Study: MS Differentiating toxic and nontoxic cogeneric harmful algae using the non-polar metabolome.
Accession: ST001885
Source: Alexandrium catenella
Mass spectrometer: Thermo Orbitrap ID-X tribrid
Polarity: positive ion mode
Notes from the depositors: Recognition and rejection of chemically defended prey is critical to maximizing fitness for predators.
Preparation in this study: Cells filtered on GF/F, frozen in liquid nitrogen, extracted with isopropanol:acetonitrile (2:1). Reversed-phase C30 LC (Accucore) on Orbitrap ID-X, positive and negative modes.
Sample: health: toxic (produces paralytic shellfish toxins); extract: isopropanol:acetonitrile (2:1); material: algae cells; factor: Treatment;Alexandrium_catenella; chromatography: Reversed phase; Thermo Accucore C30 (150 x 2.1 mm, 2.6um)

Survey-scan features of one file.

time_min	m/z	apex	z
8.58	1142.932	7.6e6	1
8.61	1154.911	1.4e8	1
8.62	1128.896	7.6e7	1
8.64	900.802	1.6e7	1
8.66	953.827	7.4e6	1
8.67	950.817	1.7e8	1
8.67	1020.895	1.3e7	1
8.67	1034.911	7.7e6	1
8.69	1831.570	6.1e6	1
8.70	924.802	3.4e8	1
8.70	994.880	3.0e7	1
8.70	1008.895	1.9e7	1
8.70	929.757	1.1e7	1
8.73	1028.864	1.9e7	1
8.73	1072.927	1.4e7	1
8.74	1002.849	2.0e8	1
8.75	1086.942	9.3e6	1
8.76	976.833	6.4e7	1
8.76	1007.803	9.3e6	1
8.79	714.619	6.2e6	1
8.82	926.817	5.6e6	1
8.84	972.895	6.1e6	1
8.84	902.817	7.9e7	1
8.84	946.880	5.7e7	1
8.84	960.895	3.1e7	1
8.84	1761.585	1.3e7	1
8.84	881.756	1.2e7	1
8.85	876.802	9.9e8	1
8.86	1735.569	1.1e8	1
8.87	904.833	5.7e6	-
8.88	1709.554	1.4e8	1
8.88	577.519	1.0e7	1
8.89	1683.538	7.6e7	1
8.91	850.786	6.9e8	1
8.91	1657.523	8.0e6	1
8.93	920.864	5.4e7	1
8.93	934.880	2.9e7	1
8.93	848.771	7.5e6	1
8.93	922.786	7.5e6	1
8.93	822.755	6.1e6	1
8.94	824.771	3.2e7	1
8.95	855.741	1.3e7	1
8.98	926.817	5.9e6	1
9.03	1156.927	2.2e7	1
9.06	848.771	6.9e6	1
9.06	822.755	6.5e6	1
9.09	978.848	4.9e7	1
9.10	902.817	1.3e7	1
9.11	952.833	1.0e8	1
9.11	957.788	8.1e6	1
9.11	1022.911	6.8e6	1
9.17	1004.864	1.6e7	1
9.27	904.833	6.7e7	1
9.28	1765.616	6.6e6	1
9.28	974.911	5.7e6	1
9.29	1739.601	3.2e7	1
9.30	878.818	5.7e8	1
9.30	948.895	6.4e7	1
9.30	962.911	3.7e7	1
9.30	883.772	1.5e7	1
9.32	852.802	2.5e7	1
9.37	1122.964	9.8e6	1
9.37	1184.958	6.8e6	1
9.41	1150.995	1.5e7	1
9.41	1006.880	1.1e7	1
9.41	1124.979	7.9e6	1
9.41	1177.011	6.7e6	1
9.42	980.864	2.9e7	1
9.42	836.807	1.2e7	1
9.42	930.849	6.4e6	1
9.43	890.854	5.8e6	1
9.44	810.791	7.2e6	1
9.44	1032.896	6.4e6	1
9.48	1076.979	1.5e7	1
9.49	932.864	2.9e7	1
9.51	906.849	2.1e8	1
9.51	976.927	2.1e7	1
9.51	990.943	1.4e7	1
9.51	1102.995	1.1e7	1
9.51	911.804	5.7e6	1
9.52	880.833	1.1e7	1
9.53	1319.235	1.9e7	1
9.53	391.284	1.2e7	1
9.54	1179.026	1.3e7	1
9.54	1205.042	5.9e6	1
9.56	1293.219	5.8e6	1
9.58	1008.896	3.1e7	1
9.58	1034.911	1.7e7	1
9.62	1105.011	3.6e7	1
9.63	1131.026	9.0e6	1
9.64	960.895	1.2e7	1
9.66	934.880	6.5e7	1
9.66	1004.958	6.4e6	1
9.67	908.864	6.4e6	1
9.74	1133.042	2.0e7	1
9.80	962.911	4.6e7	1
11.39	478.389	1.4e7	1
11.39	492.405	7.4e6	1
11.75	814.619	1.1e7	1
11.75	786.588	5.6e6	1
